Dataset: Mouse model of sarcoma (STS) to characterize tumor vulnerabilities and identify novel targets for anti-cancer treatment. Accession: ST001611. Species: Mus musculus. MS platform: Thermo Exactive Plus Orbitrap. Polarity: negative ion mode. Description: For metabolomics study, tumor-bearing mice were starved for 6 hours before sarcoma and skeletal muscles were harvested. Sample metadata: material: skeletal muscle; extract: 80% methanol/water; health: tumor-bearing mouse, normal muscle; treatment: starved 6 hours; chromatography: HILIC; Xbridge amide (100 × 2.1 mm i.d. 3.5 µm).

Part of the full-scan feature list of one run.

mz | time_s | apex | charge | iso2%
163.052 | 353 | 9.1e3 | - | -
309.113 | 356 | 2.7e4 | 1 | -
125.024 | 356 | 8.4e3 | - | -
99.020 | 356 | 7.5e3 | - | -
209.067 | 358 | 1.4e5 | 1 | -
199.038 | 358 | 1.4e5 | - | -
265.075 | 358 | 5.8e4 | - | -
748.534 | 358 | 5.7e4 | 1 | 17
113.025 | 358 | 4.2e4 | - | -
774.546 | 358 | 1.5e4 | - | -
156.103 | 358 | 1.3e4 | - | -
778.566 | 358 | 1.2e4 | - | -
93.625 | 358 | 1.1e4 | - | -
185.043 | 358 | 7.3e3 | - | -
143.035 | 361 | 1.0e4 | - | -
112.015 | 361 | 6.4e3 | - | -
699.520 | 361 | 5.7e3 | - | -
201.035 | 362 | 4.8e4 | - | -
327.130 | 362 | 3.7e4 | 1 | -
245.064 | 362 | 3.7e4 | - | -
195.045 | 362 | 2.1e4 | - | -
200.041 | 362 | 9.3e3 | - | -
125.900 | 362 | 7.7e3 | - | -
84.009 | 362 | 6.3e3 | - | -
163.054 | 364 | 1.4e4 | - | -
818.558 | 364 | 1.1e4 | - | -
828.577 | 364 | 7.6e3 | 1 | -
221.020 | 364 | 6.2e3 | - | -
241.039 | 364 | 5.9e3 | - | -
163.069 | 367 | 8.9e3 | - | -
282.252 | 367 | 5.6e3 | - | -
121.030 | 368 | 6.6e4 | - | -
88.004 | 368 | 7.4e3 | - | -
236.079 | 368 | 7.0e3 | - | -
800.586 | 370 | 1.8e4 | 1 | -
215.104 | 370 | 7.9e3 | - | -
112.999 | 370 | 6.1e3 | - | -
779.569 | 370 | 5.8e3 | - | -
852.618 | 371 | 2.8e4 | 1 | -
826.600 | 371 | 2.3e4 | 1 | -
698.517 | 373 | 1.2e4 | - | -
724.530 | 373 | 1.0e4 | 1 | -
854.595 | 374 | 2.4e4 | 1 | -
244.083 | 374 | 8.0e3 | - | -
87.841 | 374 | 7.5e3 | - | -
201.021 | 374 | 6.0e3 | - | -
776.588 | 374 | 5.7e3 | - | -
164.072 | 376 | 2.9e5 | - | -
155.002 | 376 | 8.6e4 | - | -
127.040 | 376 | 9.9e3 | - | -
173.082 | 376 | 7.5e3 | - | -
134.973 | 376 | 6.9e3 | - | -
302.100 | 380 | 1.3e4 | - | -
141.011 | 380 | 7.6e3 | - | -
142.087 | 380 | 5.7e3 | - | -
114.936 | 382 | 6.9e4 | - | -
110.036 | 382 | 2.5e4 | - | -
176.984 | 382 | 2.2e4 | - | -
146.046 | 386 | 1.3e5 | - | -
217.083 | 386 | 1.9e4 | - | -
99.182 | 386 | 5.6e3 | - | -
182.049 | 388 | 6.3e4 | - | -
203.069 | 388 | 6.5e3 | - | -
155.071 | 388 | 6.3e3 | - | -
340.059 | 388 | 5.6e3 | - | -
116.973 | 389 | 7.8e3 | - | -
242.985 | 389 | 6.9e3 | - | -
164.063 | 390 | 3.8e4 | - | -
99.056 | 390 | 1.2e4 | - | -
125.900 | 390 | 7.8e3 | - | -
89.027 | 390 | 7.5e3 | - | -
164.093 | 390 | 6.7e3 | - | -
103.040 | 392 | 6.8e4 | - | -
285.086 | 392 | 2.9e4 | 1 | -
145.087 | 392 | 7.8e3 | - | -
90.958 | 392 | 6.6e3 | - | -
115.051 | 393 | 4.5e4 | - | -
204.080 | 393 | 1.8e4 | - | -
159.093 | 393 | 1.1e4 | - | -
85.004 | 393 | 8.4e3 | - | -
105.019 | 394 | 8.7e4 | - | -
114.936 | 394 | 7.1e4 | - | -
116.051 | 394 | 6.3e4 | - | -
75.009 | 394 | 3.7e4 | - | -
203.075 | 394 | 2.1e4 | - | -
225.065 | 394 | 1.9e4 | - | -
142.066 | 394 | 1.8e4 | - | -
164.057 | 394 | 8.3e3 | - | -
72.009 | 396 | 2.1e4 | - | -
232.059 | 396 | 1.1e4 | - | -
87.056 | 396 | 1.1e4 | - | -
164.096 | 396 | 1.1e4 | - | -
164.065 | 397 | 6.8e4 | - | -
164.078 | 397 | 4.8e4 | - | -
109.052 | 397 | 1.7e4 | - | -
183.103 | 397 | 1.4e4 | - | -
205.090 | 397 | 1.2e4 | - | -
164.003 | 397 | 1.2e4 | - | -
158.119 | 397 | 5.5e3 | - | -
144.046 | 398 | 4.9e4 | - | -
165.069 | 398 | 4.6e4 | - | -
125.036 | 398 | 3.6e4 | - | -
119.050 | 398 | 3.4e4 | - | -
204.064 | 398 | 3.1e4 | - | -
191.108 | 398 | 2.7e4 | - | -
170.057 | 398 | 2.1e4 | - | -
203.093 | 398 | 1.6e4 | - | -
151.040 | 398 | 1.1e4 | - | -
125.900 | 398 | 9.4e3 | - | -
200.068 | 398 | 8.9e3 | - | -
246.075 | 400 | 1.4e5 | 1 | -
868.613 | 400 | 1.2e5 | 1 | 16
227.202 | 400 | 9.6e4 | - | -
296.074 | 400 | 7.1e4 | - | -
199.170 | 400 | 5.2e4 | - | -
362.121 | 400 | 3.3e4 | - | -
802.601 | 400 | 2.8e4 | 1 | -
241.217 | 400 | 2.7e4 | - | -
761.587 | 400 | 2.4e4 | - | -
327.182 | 400 | 2.3e4 | - | -
262.049 | 400 | 1.9e4 | - | -
826.600 | 400 | 1.9e4 | - | -
356.104 | 400 | 1.8e4 | - | -
293.176 | 400 | 1.8e4 | - | -
118.066 | 400 | 1.8e4 | - | -
351.105 | 400 | 1.6e4 | - | -
203.104 | 400 | 1.6e4 | - | -
878.597 | 400 | 1.5e4 | - | -
828.615 | 400 | 1.5e4 | - | -
149.061 | 400 | 1.5e4 | - | -
222.031 | 400 | 1.4e4 | - | -
130.105 | 400 | 1.4e4 | - | -
309.171 | 400 | 1.3e4 | - | -
146.061 | 400 | 1.3e4 | - | -
398.157 | 400 | 1.3e4 | - | -
923.653 | 400 | 1.2e4 | - | -
722.516 | 400 | 1.1e4 | - | -
190.051 | 400 | 1.1e4 | - | -
213.143 | 400 | 1.1e4 | - | -
744.556 | 400 | 9.6e3 | - | -
169.087 | 400 | 8.4e3 | - | -
260.060 | 400 | 8.2e3 | - | -
814.564 | 400 | 7.4e3 | - | -
390.144 | 400 | 7.0e3 | - | -
795.558 | 400 | 6.8e3 | - | -
117.033 | 400 | 6.1e3 | - | -
792.581 | 401 | 2.5e5 | 1 | 10
153.031 | 401 | 2.1e5 | 1 | -
197.097 | 401 | 6.5e4 | - | -
830.595 | 401 | 3.7e4 | 1 | -
804.580 | 401 | 3.7e4 | 1 | -
224.166 | 401 | 2.6e4 | - | -
766.544 | 401 | 2.4e4 | 1 | -
301.052 | 401 | 1.9e4 | - | -
183.041 | 401 | 1.8e4 | - | -
244.060 | 401 | 1.7e4 | - | -
265.044 | 401 | 1.7e4 | - | -
820.573 | 401 | 1.3e4 | - | -
279.233 | 401 | 1.3e4 | - | -
351.133 | 401 | 1.3e4 | - | -
746.516 | 401 | 1.3e4 | - | -
180.016 | 401 | 1.1e4 | - | -
130.099 | 401 | 1.0e4 | - | -
301.021 | 401 | 9.4e3 | - | -
147.947 | 401 | 9.4e3 | - | -
325.185 | 401 | 9.3e3 | - | -
110.025 | 401 | 9.3e3 | - | -
282.042 | 401 | 8.9e3 | - | -
130.055 | 401 | 7.8e3 | - | -
802.564 | 401 | 7.3e3 | - | -
134.895 | 401 | 6.9e3 | - | -
207.077 | 401 | 6.7e3 | - | -
716.527 | 401 | 6.0e3 | - | -
290.161 | 401 | 5.5e3 | - | -
143.108 | 402 | 9.9e4 | - | -
138.023 | 402 | 6.5e4 | - | -
416.022 | 402 | 3.8e4 | - | -
245.079 | 402 | 2.0e4 | - | -
243.052 | 402 | 1.4e4 | - | -
325.066 | 402 | 1.4e4 | - | -
963.686 | 402 | 1.4e4 | - | -
296.083 | 402 | 1.2e4 | - | -
206.155 | 402 | 1.2e4 | - | -
213.186 | 402 | 1.1e4 | - | -
821.575 | 402 | 1.1e4 | - | -
117.013 | 402 | 1.1e4 | - | -
187.061 | 402 | 1.0e4 | - | -
122.072 | 402 | 1.0e4 | - | -
284.100 | 402 | 9.7e3 | - | -
775.552 | 402 | 8.8e3 | - | -
336.147 | 402 | 8.5e3 | - | -
276.066 | 402 | 7.4e3 | - | -
297.244 | 402 | 7.4e3 | - | -
155.108 | 402 | 7.2e3 | - | -
184.052 | 402 | 6.1e3 | - | -
157.123 | 404 | 1.7e5 | - | -
144.046 | 404 | 4.7e4 | - | -
117.015 | 404 | 3.3e4 | - | -
130.095 | 404 | 3.1e4 | - | -
231.135 | 404 | 2.8e4 | - | -
281.249 | 404 | 2.7e4 | 1 | -
272.150 | 404 | 1.5e4 | - | -
194.068 | 404 | 1.3e4 | - | -
845.615 | 404 | 1.2e4 | - | -
762.589 | 404 | 1.1e4 | - | -
241.031 | 404 | 1.0e4 | - | -
383.071 | 404 | 1.0e4 | - | -
164.093 | 404 | 8.7e3 | - | -
224.028 | 404 | 6.6e3 | - | -
164.004 | 404 | 5.7e3 | - | -
287.052 | 405 | 3.7e4 | - | -
228.064 | 405 | 3.5e4 | - | -
317.149 | 405 | 2.9e4 | - | -
198.075 | 405 | 2.4e4 | - | -
322.061 | 405 | 1.8e4 | - | -
386.213 | 405 | 1.7e4 | - | -
304.080 | 405 | 1.6e4 | - | -
306.084 | 405 | 1.5e4 | - | -
113.061 | 405 | 1.5e4 | - | -
320.077 | 405 | 1.2e4 | - | -
794.556 | 405 | 1.2e4 | - | -
269.212 | 405 | 9.7e3 | - | -
311.169 | 405 | 9.4e3 | - | -
950.618 | 405 | 8.9e3 | - | -
167.071 | 405 | 8.8e3 | - | -
742.543 | 405 | 8.3e3 | - | -
261.055 | 405 | 8.2e3 | - | -
181.037 | 405 | 7.3e3 | - | -
305.232 | 405 | 6.3e3 | - | -
257.028 | 406 | 5.5e4 | - | -
283.164 | 406 | 5.1e4 | 1 | -
170.080 | 406 | 4.2e4 | - | -
201.124 | 406 | 3.9e4 | - | -
199.010 | 406 | 2.7e4 | - | -
889.671 | 406 | 2.3e4 | 1 | -
279.010 | 406 | 1.4e4 | - | -
270.083 | 406 | 1.4e4 | - | -
309.047 | 406 | 1.3e4 | - | -
226.075 | 406 | 1.3e4 | - | -
174.978 | 406 | 1.2e4 | - | -
876.602 | 406 | 1.1e4 | - | -
148.063 | 406 | 9.0e3 | - | -
863.655 | 406 | 8.4e3 | - | -
300.992 | 406 | 8.3e3 | - | -
172.098 | 406 | 8.1e3 | - | -
762.512 | 406 | 8.0e3 | - | -
221.004 | 406 | 7.8e3 | - | -
136.863 | 406 | 7.3e3 | - | -
199.134 | 406 | 7.2e3 | - | -
201.997 | 406 | 7.1e3 | - | -
139.001 | 408 | 8.5e4 | - | -
214.987 | 408 | 3.5e4 | - | -
270.096 | 408 | 2.8e4 | - | -
199.022 | 408 | 2.3e4 | - | -
154.975 | 408 | 1.4e4 | - | -
197.022 | 408 | 1.2e4 | - | -
292.078 | 408 | 1.0e4 | - | -
378.242 | 408 | 8.1e3 | - | -
185.082 | 408 | 7.8e3 | - | -
734.916 | 409 | 2.3e4 | - | -
685.392 | 409 | 1.7e4 | - | -
220.179 | 409 | 1.5e4 | - | -
832.970 | 409 | 1.3e4 | - | -
178.994 | 409 | 1.2e4 | - | -
196.960 | 409 | 8.9e3 | - | -
130.070 | 410 | 2.4e4 | - | -
187.038 | 410 | 2.1e4 | - | -
150.002 | 410 | 1.6e4 | - | -
248.057 | 410 | 1.4e4 | - | -
224.068 | 410 | 1.3e4 | - | -
315.034 | 410 | 1.3e4 | - | -
218.068 | 410 | 1.3e4 | - | -
117.005 | 410 | 7.9e3 | - | -
214.070 | 410 | 6.8e3 | - | -
282.085 | 412 | 1.4e5 | 1 | -
778.925 | 412 | 4.9e4 | 2 | -
304.229 | 412 | 2.9e4 | - | -
808.936 | 412 | 2.1e4 | 2 | -
357.090 | 412 | 1.3e4 | - | -
164.059 | 412 | 1.3e4 | - | -
211.082 | 412 | 1.2e4 | - | -
604.495 | 412 | 1.0e4 | - | -
172.977 | 412 | 9.7e3 | - | -
148.007 | 412 | 9.4e3 | - | -
223.134 | 412 | 9.1e3 | - | -
295.085 | 412 | 6.5e3 | - | -
142.999 | 413 | 1.4e5 | 1 | -
173.009 | 413 | 5.4e4 | - | -
226.012 | 413 | 2.8e4 | - | -
514.673 | 413 | 2.6e4 | - | -
215.010 | 413 | 2.5e4 | - | -
210.983 | 413 | 1.7e4 | - | -
193.100 | 413 | 1.4e4 | - | -
134.865 | 413 | 1.4e4 | - | -
125.900 | 413 | 1.3e4 | - | -
190.036 | 413 | 1.2e4 | - | -
192.103 | 413 | 1.0e4 | - | -
325.131 | 413 | 9.7e3 | - | -
133.050 | 413 | 9.5e3 | - | -
300.182 | 413 | 8.8e3 | - | -
228.009 | 413 | 8.2e3 | - | -
252.083 | 413 | 7.1e3 | - | -
122.033 | 413 | 6.7e3 | - | -
127.897 | 413 | 6.2e3 | - | -
135.971 | 413 | 6.1e3 | - | -
226.996 | 414 | 2.5e5 | 1 | 33
174.017 | 414 | 1.8e5 | - | -
114.936 | 414 | 6.7e4 | - | -
161.046 | 414 | 5.4e4 | - | -
208.986 | 414 | 4.6e4 | - | -
187.073 | 414 | 3.9e4 | - | -
254.015 | 414 | 3.4e4 | - | -
132.868 | 414 | 1.9e4 | - | -
513.665 | 414 | 1.7e4 | - | -
112.988 | 414 | 1.5e4 | - | -
200.104 | 414 | 1.1e4 | - | -
335.080 | 414 | 9.8e3 | - | -
116.007 | 414 | 9.8e3 | - | -
236.005 | 414 | 9.6e3 | - | -
197.093 | 414 | 9.3e3 | - | -
257.016 | 414 | 9.1e3 | - | -
315.069 | 414 | 8.4e3 | - | -
150.056 | 414 | 6.2e3 | - | -
102.056 | 414 | 5.8e3 | - | -
142.020 | 416 | 7.0e4 | - | -
128.072 | 416 | 5.3e4 | - | -
786.923 | 416 | 2.3e4 | 2 | -
143.071 | 416 | 2.2e4 | - | -
158.082 | 416 | 1.9e4 | - | -
501.666 | 416 | 1.5e4 | - | -
500.658 | 416 | 1.4e4 | - | -
196.994 | 416 | 8.1e3 | - | -
127.004 | 416 | 7.6e3 | - | -
124.063 | 416 | 7.3e3 | - | -
261.029 | 416 | 6.6e3 | - | -
196.073 | 416 | 6.1e3 | - | -
185.112 | 417 | 3.6e4 | - | -
292.544 | 417 | 2.9e4 | 2 | -
316.062 | 417 | 2.6e4 | - | -
258.057 | 417 | 2.1e4 | - | -
486.642 | 417 | 1.1e4 | - | -
499.650 | 417 | 1.0e4 | - | -
487.649 | 417 | 9.8e3 | - | -
220.083 | 417 | 8.0e3 | - | -
218.103 | 417 | 7.7e3 | - | -
608.078 | 417 | 6.9e3 | - | -
159.010 | 417 | 6.3e3 | - | -
215.104 | 417 | 6.3e3 | - | -
119.017 | 418 | 2.2e5 | - | -
586.097 | 418 | 1.9e5 | 1 | -
288.077 | 418 | 9.3e4 | 1 | -
272.099 | 418 | 7.8e4 | 1 | 12
147.066 | 418 | 6.2e4 | - | -
201.054 | 418 | 5.6e4 | - | -
256.059 | 418 | 5.0e4 | - | -
166.080 | 418 | 4.3e4 | - | -
117.056 | 418 | 4.0e4 | - | -
188.046 | 418 | 2.5e4 | - | -
131.071 | 418 | 2.0e4 | - | -
296.172 | 418 | 1.8e4 | - | -
188.057 | 418 | 1.7e4 | - | -
230.089 | 418 | 1.7e4 | - | -
216.992 | 418 | 1.4e4 | - | -
225.098 | 418 | 1.3e4 | - | -
339.147 | 418 | 9.9e3 | - | -
201.035 | 418 | 9.8e3 | - | -
308.066 | 418 | 9.0e3 | - | -
213.016 | 418 | 8.6e3 | - | -
188.939 | 418 | 7.5e3 | - | -
134.973 | 418 | 7.5e3 | - | -
309.101 | 418 | 7.4e3 | - | -
156.030 | 418 | 6.7e3 | - | -
245.043 | 420 | 2.5e5 | 1 | -
314.065 | 420 | 8.0e4 | - | -
278.088 | 420 | 5.1e4 | - | -
757.920 | 420 | 4.6e4 | 2 | -
225.055 | 420 | 3.5e4 | - | -
246.065 | 420 | 2.5e4 | 1 | -
396.169 | 420 | 2.1e4 | - | -
175.044 | 420 | 2.1e4 | - | -
341.084 | 420 | 2.0e4 | - | -
151.026 | 420 | 1.9e4 | - | -
353.126 | 420 | 1.9e4 | - | -
203.051 | 420 | 1.9e4 | - | -
145.098 | 420 | 1.7e4 | - | -
144.067 | 420 | 1.4e4 | - | -
154.947 | 420 | 1.2e4 | - | -
204.055 | 420 | 1.2e4 | - | -
813.475 | 420 | 1.1e4 | - | -
451.042 | 420 | 1.1e4 | - | -
190.043 | 420 | 1.1e4 | - | -
185.118 | 420 | 1.0e4 | - | -
125.900 | 420 | 9.8e3 | - | -
192.958 | 420 | 8.6e3 | - | -
310.151 | 420 | 8.5e3 | - | -
111.045 | 420 | 7.9e3 | - | -
142.087 | 420 | 7.6e3 | - | -
277.120 | 420 | 7.6e3 | - | -
193.051 | 420 | 7.6e3 | - | -
199.098 | 420 | 7.2e3 | - | -
